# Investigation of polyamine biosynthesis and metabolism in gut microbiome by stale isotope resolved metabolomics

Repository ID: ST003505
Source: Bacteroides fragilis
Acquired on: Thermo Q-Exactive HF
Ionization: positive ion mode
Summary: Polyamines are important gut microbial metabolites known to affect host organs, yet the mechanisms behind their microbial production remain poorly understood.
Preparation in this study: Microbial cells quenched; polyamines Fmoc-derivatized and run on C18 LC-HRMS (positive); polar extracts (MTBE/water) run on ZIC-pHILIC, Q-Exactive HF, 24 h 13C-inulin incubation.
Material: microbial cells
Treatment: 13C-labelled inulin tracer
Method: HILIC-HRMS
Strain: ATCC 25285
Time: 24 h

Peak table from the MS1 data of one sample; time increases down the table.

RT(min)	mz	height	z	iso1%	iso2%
10.85	193.988	2.8e5	-	-	-
10.86	132.011	2.0e6	1	6	-
10.86	314.036	1.0e6	-	-	-
10.88	86.006	3.0e5	-	-	-
10.89	59.061	1.8e6	-	-	-
10.89	498.230	2.9e5	-	-	-
10.89	318.130	2.8e5	-	-	-
10.90	329.157	2.4e6	-	-	-
10.90	304.161	1.1e6	1	13	-
10.90	98.985	4.4e5	-	-	-
10.90	397.145	2.9e5	-	-	-
10.92	278.063	5.2e5	-	-	-
10.92	233.113	2.7e5	-	-	-
10.93	59.061	1.7e6	-	-	-
10.93	296.097	1.1e6	1	13	-
10.93	131.081	5.2e5	-	-	-
10.93	374.057	5.0e5	1	15	-
10.93	364.172	4.9e5	-	-	-
10.97	176.961	1.3e6	-	-	-
10.97	293.098	3.0e5	-	-	-
10.97	276.108	2.6e5	-	-	-
10.97	312.130	2.5e5	-	-	-
10.98	373.924	3.5e5	2	33	-
10.99	381.672	3.2e5	2	37	-
11.01	204.134	1.7e6	1	10	-
11.01	242.186	1.5e6	-	-	-
11.01	275.146	4.9e5	-	-	-
11.01	259.171	4.8e5	-	-	-
11.01	243.026	3.5e5	1	11	-
11.02	464.727	1.3e6	-	-	-
11.02	310.154	5.5e5	3	55	-
11.03	223.075	2.6e6	-	-	-
11.03	276.155	1.4e6	-	-	-
11.03	418.204	2.7e5	-	-	-
11.04	209.606	3.7e5	-	-	-
11.06	233.144	3.3e5	-	-	-
11.08	361.182	5.4e5	-	-	-
11.08	473.235	3.7e5	-	-	-
11.09	122.064	3.5e5	-	-	-
11.10	291.478	2.4e5	-	-	-
11.11	436.714	7.6e5	2	41	-
11.11	160.043	6.0e5	-	-	-
11.11	338.174	3.2e5	2	46	-
11.11	175.053	2.5e5	-	-	-
11.12	191.066	9.7e5	-	-	-
11.13	156.102	8.3e5	1	10	-
11.13	178.053	5.5e5	-	-	-
11.14	131.081	5.2e5	-	-	-
11.14	244.129	4.1e5	-	-	-
11.15	491.756	8.8e5	2	52	-
11.15	465.229	5.8e5	-	-	-
11.15	219.122	4.4e5	-	-	-
11.15	317.145	2.9e5	-	-	-
11.16	247.140	1.9e6	1	10	-
11.16	247.103	6.2e5	1	9	-
11.17	300.155	2.8e5	-	-	-
11.17	328.173	2.6e5	-	-	-
11.18	202.119	2.4e5	-	-	-
11.22	59.061	2.4e6	-	-	-
11.23	208.027	4.2e5	-	-	-
11.24	391.170	4.2e5	1	25	-
11.28	286.151	1.8e6	-	-	-
11.30	59.061	2.2e6	-	-	-
11.31	290.146	2.8e5	-	-	-
11.32	334.677	2.4e5	-	-	-
11.32	398.068	1.3e6	-	-	-
11.32	365.179	2.8e5	-	-	-
11.36	449.187	3.9e5	1	18	-
11.37	347.167	6.1e5	-	-	-
11.39	186.124	3.7e5	-	-	-
11.42	291.129	4.4e5	1	13	-
11.42	319.161	2.6e5	-	-	-
11.46	272.135	1.6e6	1	12	-
11.46	333.176	3.2e5	1	21	-
11.46	386.178	3.0e5	-	-	-
11.50	365.695	1.4e6	1	9	-
11.50	255.170	9.9e5	1	16	-
11.53	151.123	4.2e5	-	-	-
11.54	388.134	3.9e5	-	-	-
11.55	427.709	1.4e6	2	42	-
11.55	131.081	6.3e5	-	-	-
11.55	366.197	4.2e5	-	-	-
11.59	59.061	2.7e6	-	-	-
11.59	74.097	3.4e5	-	-	-
11.62	277.150	4.3e5	-	-	-
11.62	341.047	3.4e5	1	13	-
11.62	319.113	3.2e5	-	-	-
11.64	374.057	5.3e5	-	-	-
11.65	59.061	2.5e6	-	-	-
11.69	435.172	3.5e5	-	-	-
11.69	360.139	2.5e5	1	23	-
11.70	59.061	2.7e6	-	-	-
11.72	278.063	9.5e5	-	-	-
11.72	225.016	4.4e5	-	-	-
11.74	59.061	2.6e6	-	-	-
11.74	243.026	5.0e5	1	12	-
11.74	348.140	1.8e6	1	12	-
11.74	261.037	7.9e5	1	8	-
11.74	329.156	3.1e5	1	20	-
11.74	766.307	2.6e5	-	-	-
